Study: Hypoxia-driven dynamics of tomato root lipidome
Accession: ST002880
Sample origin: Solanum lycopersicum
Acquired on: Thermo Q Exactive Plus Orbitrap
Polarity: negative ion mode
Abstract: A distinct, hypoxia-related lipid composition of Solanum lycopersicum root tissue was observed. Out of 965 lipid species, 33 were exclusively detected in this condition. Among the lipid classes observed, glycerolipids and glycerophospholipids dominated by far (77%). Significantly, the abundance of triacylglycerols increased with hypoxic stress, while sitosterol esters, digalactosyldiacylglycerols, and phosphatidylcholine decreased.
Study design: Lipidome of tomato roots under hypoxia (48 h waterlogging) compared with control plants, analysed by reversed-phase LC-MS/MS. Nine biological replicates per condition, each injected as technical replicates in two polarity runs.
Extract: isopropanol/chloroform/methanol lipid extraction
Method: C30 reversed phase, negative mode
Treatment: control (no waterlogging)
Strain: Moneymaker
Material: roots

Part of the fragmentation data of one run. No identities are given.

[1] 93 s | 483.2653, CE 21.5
Peak: 68.988 / 5
Peak: 68.992 / 18
Peak: 131.060 / 21
Peak: 162.025 / 7
Peak: 163.033 / 100
Peak: 165.028 / 6
Peak: 351.197 / 76
Peak: 465.227 / 4
Peak: 483.262 / 39

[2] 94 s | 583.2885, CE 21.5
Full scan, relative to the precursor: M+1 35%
Peak: 163.032 / 27
Peak: 265.148 / 100

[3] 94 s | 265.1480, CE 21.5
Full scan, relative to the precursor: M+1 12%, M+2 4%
Peak: 79.957 / 1
Peak: 96.958 / 1
Peak: 265.148 / 100

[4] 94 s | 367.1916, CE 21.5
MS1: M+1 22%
Peak: 163.033 / 2
Peak: 177.091 / 4
Peak: 349.236 / 1
Peak: 367.191 / 100

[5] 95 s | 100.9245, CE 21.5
Peak: 99.924 / 36
Peak: 100.896 / 1
Peak: 100.903 / 1
Peak: 100.925 / 35
Peak: 100.932 / 100
Peak: 100.958 / 1
Peak: 100.965 / 1

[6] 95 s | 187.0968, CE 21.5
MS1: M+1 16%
Peak: 113.925 / 5
Peak: 116.927 / 3
Peak: 125.096 / 44
Peak: 126.099 / 3
Peak: 141.127 / 4
Peak: 143.898 / 5
Peak: 158.892 / 5
Peak: 159.893 / 6
Peak: 169.086 / 3
Peak: 187.097 / 100

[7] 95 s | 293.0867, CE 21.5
Peak: 71.012 / 7
Peak: 112.984 / 6
Peak: 220.147 / 7
Peak: 221.154 / 62
Peak: 235.170 / 7
Peak: 236.105 / 100
Peak: 275.202 / 22
Peak: 293.087 / 74

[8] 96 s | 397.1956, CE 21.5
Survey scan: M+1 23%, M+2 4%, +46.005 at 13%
Peak: 163.033 / 100
Peak: 397.197 / 4

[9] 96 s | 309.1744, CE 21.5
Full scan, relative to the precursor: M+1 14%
Peak: 137.096 / 1
Peak: 155.107 / 2
Peak: 171.102 / 1
Peak: 193.123 / 1
Peak: 209.118 / 1
Peak: 265.217 / 20
Peak: 291.197 / 7
Peak: 309.175 / 100

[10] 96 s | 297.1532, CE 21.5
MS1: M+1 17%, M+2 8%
Peak: 183.013 / 1
Peak: 297.153 / 100

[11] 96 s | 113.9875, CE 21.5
Peak: 68.994 / 100
Peak: 69.998 / 86
Peak: 97.930 / 56
Peak: 113.988 / 14

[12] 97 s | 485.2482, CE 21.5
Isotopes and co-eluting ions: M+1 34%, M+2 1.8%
Peak: 53.918 / 6
Peak: 163.033 / 88
Peak: 337.184 / 4
Peak: 467.237 / 15
Peak: 485.248 / 100

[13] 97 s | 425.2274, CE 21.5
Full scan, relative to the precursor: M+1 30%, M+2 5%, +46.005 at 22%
Peak: 163.032 / 100
Peak: 425.226 / 14

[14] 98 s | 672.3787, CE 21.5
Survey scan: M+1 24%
Peak: 158.974 / 6
Peak: 163.033 / 4
Peak: 277.184 / 100

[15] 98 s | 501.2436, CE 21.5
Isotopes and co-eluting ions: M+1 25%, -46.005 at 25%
Peak: 112.984 / 10
Peak: 131.060 / 17
Peak: 163.033 / 100
Peak: 165.028 / 5
Peak: 319.191 / 10
Peak: 337.059 / 11
Peak: 337.202 / 5
Peak: 353.208 / 4
Peak: 373.159 / 37
Peak: 501.242 / 37

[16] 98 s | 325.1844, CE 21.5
Peak: 162.025 / 11
Peak: 163.032 / 7
Peak: 305.212 / 3
Peak: 307.221 / 54
Peak: 325.184 / 100

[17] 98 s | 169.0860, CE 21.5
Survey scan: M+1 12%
Peak: 71.049 / 4
Peak: 97.064 / 4
Peak: 125.060 / 7
Peak: 125.096 / 100
Peak: 169.086 / 43

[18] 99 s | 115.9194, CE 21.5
Peak: 70.907 / 2
Peak: 99.924 / 10
Peak: 115.919 / 100

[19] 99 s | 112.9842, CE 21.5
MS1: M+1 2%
Peak: 68.994 / 100
Peak: 112.984 / 10

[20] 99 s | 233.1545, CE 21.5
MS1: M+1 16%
Peak: 70.893 / 1
Peak: 233.154 / 100

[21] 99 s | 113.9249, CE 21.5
Peak: 68.994 / 19
Peak: 69.998 / 19
Peak: 96.924 / 1
Peak: 97.930 / 13
Peak: 113.925 / 100

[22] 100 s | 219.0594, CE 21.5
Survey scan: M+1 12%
Peak: 99.007 / 1
Peak: 129.018 / 2
Peak: 147.055 / 3
Peak: 162.025 / 11
Peak: 163.033 / 6
Peak: 176.040 / 2
Peak: 177.048 / 7
Peak: 185.071 / 1
Peak: 186.887 / 1
Peak: 219.059 / 100

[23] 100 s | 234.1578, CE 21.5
Peak: 127.938 / 1
Peak: 132.139 / 1
Peak: 234.158 / 100

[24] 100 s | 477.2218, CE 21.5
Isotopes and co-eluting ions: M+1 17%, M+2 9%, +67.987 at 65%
Peak: 115.919 / 5
Peak: 158.975 / 10
Peak: 163.033 / 100
Peak: 477.222 / 12

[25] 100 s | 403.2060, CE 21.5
Peak: 70.977 / 7
Peak: 112.984 / 21
Peak: 162.025 / 5
Peak: 163.033 / 57
Peak: 357.164 / 2
Peak: 375.213 / 2
Peak: 403.206 / 100

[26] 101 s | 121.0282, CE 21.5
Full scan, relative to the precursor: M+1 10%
Peak: 60.906 / 1
Peak: 68.027 / 1
Peak: 74.038 / 1
Peak: 94.029 / 3
Peak: 121.028 / 100

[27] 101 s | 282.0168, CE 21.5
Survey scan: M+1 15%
Peak: 254.084 / 2
Peak: 282.017 / 100

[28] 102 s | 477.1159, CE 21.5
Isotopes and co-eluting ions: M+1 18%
Peak: 115.919 / 4
Peak: 158.974 / 8
Peak: 163.033 / 100

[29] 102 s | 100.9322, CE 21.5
Peak: 99.924 / 29
Peak: 100.901 / 1
Peak: 100.925 / 26
Peak: 100.932 / 100
Peak: 100.967 / 1

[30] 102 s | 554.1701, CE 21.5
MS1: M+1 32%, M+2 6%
Peak: 100.932 / 13
Peak: 115.919 / 28
Peak: 158.974 / 100

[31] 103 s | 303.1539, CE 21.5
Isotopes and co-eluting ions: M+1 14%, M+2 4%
Peak: 147.055 / 9
Peak: 162.024 / 9
Peak: 163.033 / 65
Peak: 241.170 / 3
Peak: 275.159 / 34
Peak: 303.154 / 100

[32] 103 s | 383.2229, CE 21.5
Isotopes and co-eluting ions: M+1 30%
Peak: 70.442 / 2
Peak: 163.033 / 2
Peak: 311.107 / 1
Peak: 383.223 / 100

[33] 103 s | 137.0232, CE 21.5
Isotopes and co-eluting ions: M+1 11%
Peak: 93.033 / 96
Peak: 108.021 / 4
Peak: 137.023 / 100

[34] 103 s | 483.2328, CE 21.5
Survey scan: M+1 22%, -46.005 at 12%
Peak: 112.984 / 5
Peak: 131.060 / 18
Peak: 158.975 / 6
Peak: 162.025 / 8
Peak: 163.033 / 100
Peak: 351.197 / 77
Peak: 465.220 / 4

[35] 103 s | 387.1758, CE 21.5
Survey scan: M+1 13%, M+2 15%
Peak: 163.032 / 100
Peak: 283.127 / 7
Peak: 309.189 / 7
Peak: 327.117 / 21
Peak: 341.213 / 6
Peak: 343.186 / 6
Peak: 387.175 / 32

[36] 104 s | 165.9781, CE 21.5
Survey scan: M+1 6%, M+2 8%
Peak: 57.974 / 1
Peak: 134.006 / 1
Peak: 165.978 / 100

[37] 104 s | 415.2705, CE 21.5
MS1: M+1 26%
Peak: 102.055 / 71
Peak: 112.984 / 33
Peak: 130.052 / 18
Peak: 146.047 / 20
Peak: 163.033 / 100
Peak: 165.028 / 11
Peak: 194.015 / 36
Peak: 195.018 / 30
Peak: 196.009 / 78
Peak: 295.228 / 20

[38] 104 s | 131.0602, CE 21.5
Peak: 59.012 / 2
Peak: 85.065 / 7
Peak: 87.044 / 13
Peak: 98.938 / 4
Peak: 99.924 / 18
Peak: 113.925 / 41
Peak: 131.060 / 100

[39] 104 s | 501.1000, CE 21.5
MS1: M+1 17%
Peak: 112.984 / 20
Peak: 131.060 / 42
Peak: 163.033 / 100
Peak: 337.059 / 32
Peak: 373.159 / 10

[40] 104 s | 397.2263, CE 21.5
Peak: 147.055 / 12
Peak: 163.033 / 81
Peak: 295.128 / 5
Peak: 397.228 / 100

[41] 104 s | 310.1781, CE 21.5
Peak: 105.983 / 1
Peak: 163.033 / 1
Peak: 265.217 / 1
Peak: 266.221 / 19
Peak: 292.201 / 1
Peak: 310.177 / 100

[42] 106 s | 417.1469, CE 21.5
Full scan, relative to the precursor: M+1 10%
Peak: 68.994 / 10
Peak: 78.984 / 7
Peak: 112.984 / 100
Peak: 246.963 / 10

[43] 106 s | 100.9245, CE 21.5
Peak: 99.924 / 35
Peak: 100.899 / 1
Peak: 100.925 / 35
Peak: 100.932 / 100
Peak: 101.023 / 1

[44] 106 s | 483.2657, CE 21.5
Peak: 112.984 / 5
Peak: 131.060 / 26
Peak: 158.975 / 6
Peak: 162.025 / 8
Peak: 163.033 / 83
Peak: 351.197 / 100
Peak: 483.262 / 49

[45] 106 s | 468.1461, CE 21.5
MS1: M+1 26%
Peak: 99.924 / 91
Peak: 100.932 / 22
Peak: 115.919 / 49
Peak: 144.922 / 55
Peak: 163.033 / 85
Peak: 164.036 / 33
Peak: 172.143 / 6
Peak: 304.073 / 10
Peak: 405.137 / 14
Peak: 423.149 / 100

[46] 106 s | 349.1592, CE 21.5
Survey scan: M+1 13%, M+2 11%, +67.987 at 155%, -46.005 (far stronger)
Peak: 66.079 / 12
Peak: 100.003 / 10
Peak: 163.032 / 32
Peak: 165.978 / 92
Peak: 166.981 / 55
Peak: 167.974 / 15
Peak: 229.113 / 10
Peak: 303.153 / 100
Peak: 303.238 / 17
Peak: 331.229 / 15

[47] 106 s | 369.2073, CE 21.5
Peak: 163.033 / 16
Peak: 177.091 / 2
Peak: 217.087 / 3
Peak: 255.160 / 1
Peak: 295.182 / 3
Peak: 305.212 / 12
Peak: 323.222 / 9
Peak: 337.102 / 2
Peak: 351.198 / 5
Peak: 369.207 / 100

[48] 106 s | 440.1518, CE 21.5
Peak: 99.924 / 7
Peak: 115.919 / 6
Peak: 144.922 / 7
Peak: 163.033 / 8
Peak: 334.166 / 100
Peak: 394.187 / 23
Peak: 395.153 / 8

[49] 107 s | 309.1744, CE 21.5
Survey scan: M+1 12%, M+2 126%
Peak: 265.217 / 14
Peak: 291.196 / 1
Peak: 309.174 / 100

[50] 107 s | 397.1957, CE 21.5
Peak: 147.055 / 19
Peak: 162.025 / 5
Peak: 163.033 / 100
Peak: 295.127 / 8
Peak: 311.122 / 4

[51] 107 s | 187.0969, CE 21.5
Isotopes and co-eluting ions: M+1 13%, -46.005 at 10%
Peak: 99.924 / 3
Peak: 113.925 / 6
Peak: 125.096 / 43
Peak: 126.099 / 2
Peak: 142.897 / 3
Peak: 143.898 / 4
Peak: 158.892 / 4
Peak: 159.893 / 6
Peak: 169.086 / 3
Peak: 187.097 / 100

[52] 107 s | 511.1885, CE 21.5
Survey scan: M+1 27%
Peak: 68.994 / 11
Peak: 69.087 / 24
Peak: 69.091 / 4
Peak: 112.984 / 100
Peak: 163.033 / 12

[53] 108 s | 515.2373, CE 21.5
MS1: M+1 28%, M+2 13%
Peak: 163.033 / 37
Peak: 351.197 / 100

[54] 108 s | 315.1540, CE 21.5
Peak: 99.924 / 4
Peak: 147.055 / 10
Peak: 159.971 / 49
Peak: 161.969 / 100
Peak: 162.024 / 12
Peak: 163.033 / 84
Peak: 287.159 / 32
Peak: 315.154 / 95

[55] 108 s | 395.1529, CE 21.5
Peak: 99.007 / 22
Peak: 115.919 / 17
Peak: 116.927 / 10
Peak: 163.033 / 40
Peak: 334.167 / 10
Peak: 335.166 / 53
Peak: 373.109 / 8
Peak: 377.142 / 72
Peak: 391.122 / 16
Peak: 395.150 / 100

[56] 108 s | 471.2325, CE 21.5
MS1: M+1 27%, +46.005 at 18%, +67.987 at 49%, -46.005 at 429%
Peak: 112.984 / 12
Peak: 150.000 / 10
Peak: 163.033 / 100
Peak: 165.029 / 5
Peak: 195.023 / 6
Peak: 231.961 / 6
Peak: 381.063 / 18
Peak: 381.162 / 6
Peak: 425.229 / 13
Peak: 471.233 / 22

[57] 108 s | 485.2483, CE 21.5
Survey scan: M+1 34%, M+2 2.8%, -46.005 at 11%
Peak: 53.918 / 6
Peak: 163.033 / 83
Peak: 337.184 / 3
Peak: 451.260 / 4
Peak: 467.237 / 16
Peak: 485.247 / 100

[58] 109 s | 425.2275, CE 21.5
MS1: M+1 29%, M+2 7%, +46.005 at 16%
Peak: 163.033 / 100
Peak: 425.227 / 12

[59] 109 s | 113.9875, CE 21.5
Peak: 68.994 / 100
Peak: 69.989 / 42
Peak: 69.998 / 93
Peak: 97.930 / 63
Peak: 113.988 / 18

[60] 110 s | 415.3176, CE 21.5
Peak: 102.055 / 18
Peak: 112.984 / 7
Peak: 130.053 / 15
Peak: 131.056 / 4
Peak: 146.048 / 18
Peak: 163.033 / 20
Peak: 194.015 / 35
Peak: 195.018 / 36
Peak: 196.010 / 100
